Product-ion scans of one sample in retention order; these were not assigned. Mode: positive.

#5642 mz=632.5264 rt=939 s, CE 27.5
60.081	2
102.128	100

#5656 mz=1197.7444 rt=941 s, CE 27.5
236.236	4
252.268	9
264.268	100
265.272	2
282.279	12
290.087	6
518.527	3
530.529	5
548.539	13

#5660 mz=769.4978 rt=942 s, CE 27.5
86.096	4
176.992	2
184.073	100
185.077	12
195.003	70
575.502	6
597.483	3

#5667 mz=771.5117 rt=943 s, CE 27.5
57.070	3
69.070	2
71.086	2
81.070	5
83.085	3
85.101	3
95.085	5
109.102	2
120.966	54
124.999	2
176.992	3
184.073	88
185.077	20
186.078	12
195.002	100
196.006	17
197.007	11
313.272	52
335.255	3
339.288	52
340.090	2
361.271	9
403.085	3
433.232	36
439.853	2
459.248	33
577.508	9
613.592	2

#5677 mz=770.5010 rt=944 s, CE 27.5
86.096	4
176.992	3
184.073	93
185.076	17
186.077	5
195.003	100
196.006	8
576.505	10
598.488	5

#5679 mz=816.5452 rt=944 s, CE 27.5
86.096	5
184.073	100

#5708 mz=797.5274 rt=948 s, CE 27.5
51.027	2
81.070	3
83.085	3
86.096	2
95.085	4
97.101	2
120.966	54
121.101	2
184.073	47
185.077	11
186.077	6
195.003	14
339.289	100
340.293	3
361.270	12
459.247	61

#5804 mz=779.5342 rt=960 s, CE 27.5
86.096	17
146.982	33
184.073	100
185.076	5
186.077	2
207.998	10
574.493	5
595.470	5
596.471	24
720.463	5

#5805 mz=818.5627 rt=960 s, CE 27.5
86.096	10
146.982	9
184.073	100
185.077	7
339.289	3
645.483	4
646.487	4

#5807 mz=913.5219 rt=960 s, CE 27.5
86.096	38
103.071	6
146.981	44
162.956	4
184.072	19
230.922	5
290.031	5
329.068	5
352.384	5
502.844	5
552.173	5
623.499	7
645.484	100
769.472	19
828.552	18
861.249	6

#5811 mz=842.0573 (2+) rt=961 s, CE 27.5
54.419	5
74.665	5
78.491	5
86.096	45
88.112	6
146.982	69
161.672	6
169.364	6
177.261	6
184.073	100
292.346	6
312.565	5
339.291	7
369.419	5
436.796	6
623.495	6
645.481	51
646.489	24
651.045	6
671.503	37
672.497	13
762.426	7
796.500	7
1043.936	6
1100.427	6
1127.964	7
1459.485	7
1665.067	8

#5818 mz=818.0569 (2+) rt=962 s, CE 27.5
86.096	9
146.982	7
184.073	100
185.077	6
550.330	2
645.483	11
646.485	4
769.479	3
828.544	2

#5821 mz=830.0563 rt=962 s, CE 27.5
57.070	3
67.054	3
71.073	3
81.070	4
86.096	58
87.100	6
91.054	3
93.070	3
95.085	4
146.982	100
147.985	5
164.992	3
184.073	27
514.241	3
624.506	13
625.510	8
645.484	16
646.487	89
647.495	34
770.482	8
771.487	4

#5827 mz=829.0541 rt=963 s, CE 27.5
57.070	3
67.054	3
71.086	3
81.070	3
83.085	2
85.101	2
86.096	52
91.054	3
95.085	3
109.101	2
146.982	100
164.992	3
184.073	3
441.236	4
513.237	5
623.503	11
624.509	7
645.484	93
646.487	46
769.478	10
770.476	5

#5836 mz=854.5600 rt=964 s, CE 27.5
81.070	5
86.096	46
93.070	2
95.085	2
109.101	4
146.981	90
164.992	2
184.073	14
467.252	2
515.251	2
649.518	16
671.384	2
671.500	100
672.503	7
795.493	9

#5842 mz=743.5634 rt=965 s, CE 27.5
57.070	4
67.054	2
69.070	2
71.086	4
81.070	3
83.086	3
85.101	3
86.096	2
95.085	6
109.101	3
135.117	2
184.073	100
225.221	3
272.296	2
570.547	4
571.550	25

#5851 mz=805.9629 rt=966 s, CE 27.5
86.096	4
184.073	100

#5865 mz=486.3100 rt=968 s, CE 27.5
80.896	84
160.908	94
196.230	90
254.130	100
292.346	94

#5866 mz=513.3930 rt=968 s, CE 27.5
52.054	45
89.060	72
112.030	59
133.086	100
184.201	67
185.054	62
241.174	61

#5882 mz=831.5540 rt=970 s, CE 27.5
86.096	5
184.073	100

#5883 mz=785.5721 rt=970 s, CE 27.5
86.096	4
184.073	100
185.077	34
186.077	24
187.081	2
570.548	4

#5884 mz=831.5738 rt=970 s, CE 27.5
86.096	4
184.073	100

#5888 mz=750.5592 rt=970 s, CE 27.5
86.096	3
184.073	100

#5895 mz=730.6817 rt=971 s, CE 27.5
86.096	3
184.073	100
185.077	2
341.268	3

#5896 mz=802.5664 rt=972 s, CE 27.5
86.096	4
184.073	100

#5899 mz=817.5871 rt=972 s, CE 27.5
86.096	10
146.981	7
184.073	100
185.077	5
645.484	10
646.490	3

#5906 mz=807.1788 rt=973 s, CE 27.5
86.096	5
184.073	100
185.077	4

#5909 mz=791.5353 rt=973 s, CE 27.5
81.070	2
86.096	5
184.073	100
185.077	9
339.288	3
602.521	6
650.521	3

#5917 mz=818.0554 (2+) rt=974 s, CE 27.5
86.096	8
146.982	7
184.073	100
185.077	8
337.272	6
339.288	7
365.304	6
367.320	6
550.330	2
628.538	2
645.485	9
646.488	3
769.481	3

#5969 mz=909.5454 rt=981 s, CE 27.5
86.096	4
121.101	3
184.073	59
185.077	3
265.009	4
283.018	100
339.290	7
627.530	5
649.513	8

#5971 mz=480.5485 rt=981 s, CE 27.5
53.391	1
53.394	4
282.280	1
480.549	100

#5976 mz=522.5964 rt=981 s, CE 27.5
58.063	1
58.066	4
184.073	3
522.596	100

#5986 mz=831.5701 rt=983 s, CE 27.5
86.096	5
184.073	100

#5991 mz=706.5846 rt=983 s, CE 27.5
86.096	3
184.073	100

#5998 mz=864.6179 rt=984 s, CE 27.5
86.096	4
184.073	100
264.268	7
265.271	7

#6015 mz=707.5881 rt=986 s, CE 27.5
86.096	3
184.073	100
185.077	15

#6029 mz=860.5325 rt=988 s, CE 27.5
86.096	5
184.073	100
185.077	17
186.077	4
207.998	5

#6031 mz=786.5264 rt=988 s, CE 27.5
81.070	3
86.096	7
93.070	3
95.085	5
109.101	3
120.966	5
164.008	6
184.073	100
185.077	23
186.077	11
341.303	5
601.518	11
645.487	7

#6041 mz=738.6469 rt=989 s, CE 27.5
86.096	3
184.073	100

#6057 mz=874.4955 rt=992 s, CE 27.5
184.073	3
223.972	55
367.194	100
385.204	3
477.228	7
503.185	5
787.463	3

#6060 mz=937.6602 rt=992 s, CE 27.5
60.081	3
102.128	100
184.072	9

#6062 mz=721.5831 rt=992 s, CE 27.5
86.096	3
184.073	100

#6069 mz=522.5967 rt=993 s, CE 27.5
58.063	1
58.066	4
184.073	1
522.596	100

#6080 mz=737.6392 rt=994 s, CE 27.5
86.096	3
184.073	100

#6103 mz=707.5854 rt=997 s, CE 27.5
86.096	3
184.073	100
185.077	17
186.077	4

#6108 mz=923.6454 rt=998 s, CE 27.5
81.070	2
88.112	100
95.085	2
109.101	2
152.157	2
174.803	2
184.073	4
223.074	3
228.990	2
281.013	2
325.000	4
357.110	2
469.023	2
552.274	2
651.534	10
775.031	2

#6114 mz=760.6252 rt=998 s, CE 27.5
86.096	5
184.073	100
185.077	23
186.077	8
577.562	4

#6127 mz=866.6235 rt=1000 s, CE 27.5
86.096	6
184.073	100
478.331	2
526.330	3

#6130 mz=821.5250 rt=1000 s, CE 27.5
86.096	10
162.955	12
184.073	100
185.077	10

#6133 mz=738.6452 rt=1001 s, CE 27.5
86.096	3
184.073	100

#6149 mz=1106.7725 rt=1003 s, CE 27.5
51.063	61
58.071	89
86.006	74
86.011	70
107.890	72
137.075	80
167.031	73
224.896	74
308.144	84
373.828	88
1054.252	100

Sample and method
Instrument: Thermo Q Exactive Orbitrap
Study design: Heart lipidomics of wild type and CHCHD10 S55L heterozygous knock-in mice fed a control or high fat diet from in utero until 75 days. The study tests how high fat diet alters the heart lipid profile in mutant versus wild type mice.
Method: positive mode
Run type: pooled QC
This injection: material: Heart; sample source: Heart; chromatography: Reversed phase; Imtakt Cadenza CD-C18 (150 x 2.1mm, 3um)
Title: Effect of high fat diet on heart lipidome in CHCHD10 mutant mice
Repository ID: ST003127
